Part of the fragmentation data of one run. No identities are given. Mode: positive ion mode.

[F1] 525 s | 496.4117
{394.340 [999] / 422.336 [775] / 395.342 [344] / 423.339 [266] / 228.123 [131] / 214.106 [129] / 105.043 [127] / 213.097 [113] / 198.074 [112] / 199.081 [103] / 393.296 [53] / 226.107 [45] / 273.245 [45] / 396.347 [44] / 424.346 [42] / 186.072 [34]}

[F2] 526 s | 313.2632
{313.262 [999] / 95.057 [498] / 109.075 [254] / 85.072 [226] / 83.055 [224] / 123.093 [176] / 71.056 [167] / 81.040 [132] / 239.222 [130] / 111.088 [124] / 97.074 [120] / 89.032 [115] / 135.094 [105] / 159.100 [86] / 117.065 [79] / 91.026 [77] / 157.077 [72] / 225.026 [72] / 103.048 [64] / 67.022 [62] / 121.075 [62] / 173.077 [60]}

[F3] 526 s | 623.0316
{623.032 [999] / 540.004 [814] / 477.985 [311] / 558.015 [252] / 475.989 [170] / 393.964 [169] / 455.984 [160] / 415.966 [110] / 413.971 [105] / 331.944 [100] / 541.008 [86] / 351.952 [66] / 289.931 [55] / 457.978 [44] / 395.958 [37] / 290.915 [35]}

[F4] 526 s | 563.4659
{313.263 [999] / 314.267 [208] / 307.216 [201] / 215.163 [195] / 233.175 [184] / 135.094 [136] / 149.110 [124] / 121.076 [74] / 95.058 [65] / 109.075 [62] / 159.096 [59] / 205.178 [53] / 145.079 [52] / 257.234 [51] / 239.222 [49] / 107.059 [48] / 147.094 [48] / 308.220 [47] / 123.092 [46] / 173.113 [45] / 133.078 [40] / 216.166 [39]}

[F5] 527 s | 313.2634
{313.265 [999] / 95.058 [511] / 257.234 [354] / 85.072 [202] / 109.073 [201] / 81.040 [136] / 83.057 [95] / 123.094 [87] / 258.237 [83] / 93.042 [81] / 69.037 [75] / 139.087 [65] / 107.059 [63] / 71.052 [59] / 239.225 [59] / 119.058 [56] / 103.047 [50] / 169.077 [47] / 121.074 [46] / 97.074 [46] / 124.096 [46] / 67.022 [44]}

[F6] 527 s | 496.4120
{422.336 [999] / 394.340 [987] / 423.340 [406] / 395.343 [300] / 105.043 [297] / 228.123 [236] / 394.304 [232] / 199.081 [178] / 214.106 [175] / 213.098 [140] / 198.073 [125] / 393.295 [89] / 395.312 [76] / 496.405 [66] / 273.245 [63] / 282.176 [61] / 194.135 [59] / 493.375 [57] / 396.350 [55] / 106.046 [51] / 424.343 [51] / 275.262 [50]}

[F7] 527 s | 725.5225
{313.264 [999] / 314.267 [232] / 307.216 [197] / 711.221 [134] / 233.175 [121] / 215.163 [121] / 149.110 [65] / 135.093 [63] / 239.223 [54] / 545.454 [54] / 308.220 [51] / 651.197 [43] / 725.518 [42] / 679.192 [33]}

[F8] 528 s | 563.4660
{313.263 [999] / 314.266 [198] / 307.216 [196] / 215.163 [187] / 233.174 [175] / 135.094 [157] / 149.110 [114] / 121.076 [91] / 95.058 [77] / 147.095 [68] / 159.095 [67] / 109.075 [64] / 93.042 [64] / 205.178 [61] / 145.078 [60] / 133.078 [58] / 173.112 [56] / 131.062 [54] / 257.234 [54] / 123.092 [53] / 107.059 [51] / 239.221 [46]}

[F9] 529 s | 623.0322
{623.032 [999] / 540.004 [800] / 477.986 [281] / 558.014 [223] / 475.990 [163] / 393.964 [155] / 455.983 [145] / 413.971 [100] / 415.965 [96] / 331.943 [79] / 541.008 [75] / 457.981 [53] / 351.950 [48] / 289.931 [41] / 269.924 [39] / 395.961 [38] / 497.314 [35]}

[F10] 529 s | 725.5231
{313.264 [999] / 314.267 [229] / 725.519 [229] / 535.269 [209] / 307.216 [187] / 723.391 [174] / 711.222 [170] / 233.174 [151] / 215.163 [133] / 557.352 [123] / 723.508 [87] / 536.273 [75] / 135.094 [70] / 651.198 [65] / 545.455 [60] / 149.111 [58] / 257.235 [50] / 109.074 [40] / 621.472 [39] / 308.217 [38] / 239.223 [38] / 712.224 [37]}

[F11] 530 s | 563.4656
{313.263 [999] / 215.163 [218] / 307.216 [206] / 314.267 [200] / 233.175 [181] / 135.093 [132] / 149.111 [110] / 287.127 [91] / 147.095 [80] / 121.076 [77] / 109.075 [74] / 95.058 [69] / 145.078 [65] / 173.113 [64] / 308.218 [61] / 205.177 [59] / 159.097 [59] / 176.087 [53] / 107.058 [52] / 257.233 [51] / 133.077 [51] / 545.453 [50]}

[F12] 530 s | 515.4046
{193.102 [999] / 237.095 [165] / 194.105 [112] / 515.400 [59]}

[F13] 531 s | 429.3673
{165.070 [999] / 177.071 [170] / 163.091 [170] / 205.105 [162] / 191.088 [162] / 429.367 [161] / 149.074 [120] / 166.074 [104] / 219.122 [71] / 175.092 [51] / 137.073 [42] / 233.138 [41] / 201.110 [37] / 187.094 [34] / 139.052 [33] / 247.153 [32] / 177.108 [31]}

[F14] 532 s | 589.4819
{313.263 [999] / 259.192 [387] / 333.232 [300] / 241.180 [243] / 314.266 [232] / 161.111 [225] / 175.128 [159] / 589.479 [115] / 147.095 [96] / 334.237 [78] / 159.096 [75] / 133.077 [71] / 260.196 [71] / 171.097 [71] / 95.057 [66] / 239.223 [61] / 571.470 [60] / 135.094 [57] / 121.077 [55] / 149.110 [52] / 105.043 [52] / 145.079 [52]}

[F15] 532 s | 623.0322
{623.032 [999] / 540.004 [731] / 477.985 [269] / 558.015 [258] / 475.990 [153] / 393.964 [146] / 455.983 [134] / 415.965 [103] / 413.970 [96] / 331.944 [87] / 541.007 [79] / 351.953 [55] / 289.933 [41] / 457.981 [38] / 621.448 [38] / 291.926 [35]}

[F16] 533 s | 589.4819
{313.263 [999] / 259.192 [338] / 241.181 [270] / 161.111 [254] / 333.233 [247] / 314.267 [238] / 175.128 [147] / 147.095 [110] / 589.477 [100] / 159.096 [83] / 133.077 [69] / 260.195 [65] / 95.058 [63] / 334.235 [62] / 257.234 [61] / 231.195 [58] / 239.221 [57] / 119.061 [57] / 173.113 [57] / 109.075 [54] / 135.093 [54] / 242.184 [52]}

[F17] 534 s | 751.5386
{313.263 [999] / 314.266 [231] / 259.191 [223] / 333.233 [216] / 748.507 [210] / 749.518 [146] / 241.181 [129] / 161.111 [124] / 175.128 [98] / 239.223 [73] / 589.482 [70] / 133.078 [51] / 147.094 [47] / 571.472 [45] / 171.097 [38] / 121.076 [35] / 260.197 [35] / 159.096 [34] / 95.057 [34] / 315.270 [33] / 145.078 [32] / 242.181 [31]}

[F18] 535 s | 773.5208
{773.521 [999] / 497.306 [139] / 517.275 [85] / 498.309 [39] / 518.277 [25] / 313.262 [21] / 469.272 [9] / 545.311 [7] / 499.310 [7] / 475.323 [7] / 314.265 [7] / 239.224 [7] / 333.234 [6] / 770.546 [5] / 771.556 [5] / 127.014 [5]}

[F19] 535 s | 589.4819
{313.263 [999] / 259.192 [404] / 161.111 [318] / 333.232 [314] / 241.181 [247] / 175.129 [207] / 314.267 [193] / 285.229 [146] / 147.094 [142] / 133.077 [91] / 95.058 [87] / 586.475 [86] / 260.195 [84] / 242.182 [81] / 231.196 [79] / 159.097 [77] / 287.226 [77] / 135.093 [76] / 173.112 [75] / 587.447 [71] / 257.234 [65] / 571.474 [65]}

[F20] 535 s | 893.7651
{429.368 [999] / 430.371 [286] / 165.071 [283] / 891.681 [278] / 401.283 [238] / 239.222 [216] / 313.263 [206] / 314.265 [77] / 383.272 [72] / 240.226 [57] / 331.274 [55] / 402.284 [48] / 163.092 [42] / 205.107 [37] / 145.027 [33] / 449.352 [32]}

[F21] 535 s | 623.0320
{623.032 [999] / 540.004 [795] / 477.986 [301] / 558.016 [243] / 393.963 [173] / 475.991 [145] / 455.983 [141] / 415.966 [115] / 541.005 [107] / 331.943 [81] / 413.972 [76] / 351.951 [61] / 621.342 [40] / 373.956 [40] / 478.982 [40] / 606.322 [39] / 289.932 [39] / 353.946 [38] / 457.980 [37]}

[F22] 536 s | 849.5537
{849.554 [999] / 545.307 [237] / 546.310 [74] / 547.315 [13] / 361.266 [10]}

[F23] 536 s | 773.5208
{773.520 [999] / 497.306 [130] / 517.276 [45] / 498.309 [40] / 313.264 [37] / 545.307 [25] / 518.276 [15] / 239.223 [14] / 546.311 [12] / 771.533 [11] / 469.275 [11] / 771.586 [10] / 770.548 [8] / 355.060 [7] / 523.317 [7] / 491.262 [7] / 519.294 [6] / 499.309 [5] / 184.055 [5]}

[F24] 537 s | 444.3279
{444.328 [999] / 172.095 [745] / 116.028 [715] / 173.100 [121] / 117.029 [40] / 118.024 [39] / 204.070 [35] / 222.132 [33] / 174.093 [28]}

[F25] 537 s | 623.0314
{623.032 [999] / 540.004 [818] / 477.986 [312] / 558.014 [260] / 475.990 [181] / 393.964 [172] / 455.983 [143] / 541.007 [101] / 415.965 [90] / 413.972 [87] / 331.943 [76] / 351.951 [73] / 289.931 [57] / 478.983 [50] / 621.456 [44] / 291.926 [43] / 395.960 [42] / 373.956 [39] / 621.341 [39]}

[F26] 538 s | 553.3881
{313.171 [999] / 553.388 [496] / 314.174 [181] / 315.169 [60] / 263.185 [60]}

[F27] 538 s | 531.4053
{104.974 [999] / 345.200 [138] / 191.086 [135] / 85.072 [74] / 531.399 [61] / 72.998 [55] / 253.142 [52] / 177.002 [50] / 122.987 [46] / 105.977 [44] / 273.174 [41] / 158.990 [36] / 106.970 [35]}

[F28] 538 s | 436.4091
{306.268 [999] / 307.272 [224] / 362.333 [170] / 363.337 [50] / 194.136 [49] / 138.068 [44]}

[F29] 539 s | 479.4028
{346.301 [999] / 479.404 [511] / 347.305 [419] / 402.366 [185] / 403.369 [142] / 152.086 [96] / 374.370 [83] / 208.154 [75] / 348.310 [60]}

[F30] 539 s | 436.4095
{306.268 [999] / 307.272 [230] / 362.333 [175] / 138.068 [55] / 194.136 [50] / 363.336 [48]}

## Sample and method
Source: Cyanobacteria
Acquired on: maXis
Preparation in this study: Extracts and SPE fractions; UltiMate 3000 UPLC, Kinetex 1.7 um C18 column (50x2.1 mm), maXis Impact HD Q-TOF with ESI, Bruker.
Sample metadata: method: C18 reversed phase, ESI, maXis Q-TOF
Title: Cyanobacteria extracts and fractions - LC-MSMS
